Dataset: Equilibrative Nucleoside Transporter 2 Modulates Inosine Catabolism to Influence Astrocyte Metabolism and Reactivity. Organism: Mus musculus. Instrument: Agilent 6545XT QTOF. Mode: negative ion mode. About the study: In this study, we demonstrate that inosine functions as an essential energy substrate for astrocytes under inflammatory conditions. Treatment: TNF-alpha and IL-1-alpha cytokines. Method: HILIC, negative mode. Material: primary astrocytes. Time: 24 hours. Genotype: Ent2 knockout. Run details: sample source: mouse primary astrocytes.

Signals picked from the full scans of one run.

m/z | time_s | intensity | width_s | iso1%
463.0 | 668 | 5.0e2 | 5 | -
197.0 | 669 | 1.6e3 | 39 | -
462.8 | 672 | 4.6e2 | 15 | -
79.0 | 673 | 9.2e2 | 13 | -
120.0 | 674 | 5.4e2 | 6 | -
463.0 | 675 | 5.4e2 | 4 | -
467.3 | 675 | 4.5e2 | 11 | -
292.9 | 676 | 8.5e2 | 156 | -
396.9 | 677 | 5.7e2 | 9 | -
347.1 | 678 | 4.0e2 | 35 | -
463.1 | 680 | 5.9e2 | 4 | -
257.0 | 680 | 6.7e2 | 167 | -
97.0 | 681 | 4.2e2 | 32 | -
260.1 | 682 | 6.7e2 | 44 | -
477.4 | 682 | 4.0e2 | 15 | -
396.9 | 683 | 8.2e2 | 8 | -
336.9 | 683 | 1.8e3 | 27 | 30
417.1 | 683 | 6.4e2 | 114 | -
352.4 | 683 | 4.1e2 | 9 | -
120.0 | 684 | 6.3e2 | 10 | -
396.4 | 684 | 5.1e2 | 11 | -
344.0 | 684 | 4.9e2 | 49 | -
462.5 | 684 | 4.0e2 | 15 | -
335.9 | 685 | 4.9e2 | 23 | -
258.9 | 685 | 7.5e2 | 46 | -
237.6 | 685 | 4.6e2 | 40 | -
163.1 | 686 | 4.3e2 | 26 | -
463.1 | 687 | 6.1e2 | 7 | -
301.0 | 688 | 5.0e2 | 32 | -
484.1 | 688 | 7.7e2 | 75 | -
233.0 | 688 | 4.5e2 | 96 | -
360.9 | 689 | 4.9e2 | 27 | -
381.7 | 689 | 4.3e2 | 33 | -
120.0 | 689 | 6.3e2 | 10 | -
445.1 | 689 | 4.7e2 | 16 | -
382.1 | 689 | 4.0e2 | 27 | -
164.0 | 690 | 1.7e3 | 68 | -
469.1 | 690 | 6.6e2 | 31 | -
281.5 | 690 | 5.0e2 | 48 | -
550.1 | 690 | 4.5e2 | 30 | -
466.8 | 690 | 5.7e2 | 10 | -
347.1 | 691 | 4.0e2 | 13 | -
475.1 | 691 | 3.9e2 | 19 | -
259.6 | 691 | 1.6e3 | 62 | -
550.8 | 691 | 4.2e2 | 23 | -
303.5 | 692 | 6.9e2 | 51 | -
234.0 | 692 | 6.4e2 | 39 | -
469.4 | 692 | 5.1e2 | 51 | -
489.1 | 692 | 4.9e2 | 55 | -
623.1 | 692 | 4.7e2 | 45 | -
189.0 | 692 | 8.6e2 | 119 | -
426.1 | 692 | 7.5e2 | 39 | -
416.1 | 692 | 5.8e2 | 77 | -
544.8 | 692 | 5.4e2 | 60 | -
79.0 | 692 | 3.9e2 | 11 | -
463.0 | 693 | 6.5e2 | 7 | -
372.1 | 693 | 4.4e2 | 77 | -
462.5 | 693 | 4.3e2 | 8 | -
147.0 | 693 | 1.1e3 | 95 | -
404.1 | 693 | 4.6e2 | 33 | -
397.0 | 693 | 4.5e2 | 3 | -
375.1 | 693 | 3.9e2 | 14 | -
251.0 | 694 | 5.5e2 | 34 | -
282.7 | 694 | 3.9e2 | 28 | -
208.0 | 694 | 5.3e2 | 77 | -
483.1 | 694 | 3.9e2 | 35 | -
467.0 | 696 | 7.1e2 | 20 | -
468.7 | 696 | 5.5e2 | 62 | -
347.1 | 696 | 4.4e2 | 35 | -
252.0 | 696 | 9.8e2 | 59 | -
455.9 | 696 | 4.6e2 | 41 | -
373.1 | 696 | 4.3e2 | 31 | -
484.4 | 697 | 4.4e2 | 22 | -
120.0 | 697 | 6.9e2 | 11 | -
445.1 | 697 | 4.0e2 | 7 | -
477.7 | 698 | 8.9e2 | 91 | -
452.0 | 698 | 4.2e2 | 4 | -
435.1 | 698 | 2.9e3 | 97 | -
234.0 | 698 | 8.3e2 | 10 | -
489.4 | 699 | 6.1e2 | 63 | -
312.1 | 699 | 4.7e2 | 17 | -
608.1 | 700 | 5.2e2 | 70 | -
550.4 | 700 | 4.4e2 | 43 | -
617.5 | 700 | 4.0e2 | 11 | -
463.0 | 700 | 7.0e2 | 7 | -
544.4 | 701 | 6.1e2 | 38 | -
489.7 | 701 | 5.6e2 | 61 | -
617.1 | 701 | 4.9e2 | 109 | -
483.4 | 703 | 8.9e2 | 68 | -
467.2 | 703 | 5.4e2 | 40 | -
436.1 | 704 | 7.3e2 | 56 | -
281.1 | 704 | 4.3e2 | 43 | -
483.7 | 705 | 1.1e3 | 78 | -
62.0 | 706 | 4.0e2 | 25 | -
467.1 | 707 | 7.2e2 | 45 | -
456.1 | 707 | 5.2e2 | 36 | -
622.8 | 707 | 3.9e2 | 12 | -
478.1 | 708 | 5.9e2 | 84 | -
550.1 | 708 | 4.8e2 | 19 | -
463.1 | 709 | 5.8e2 | 6 | -
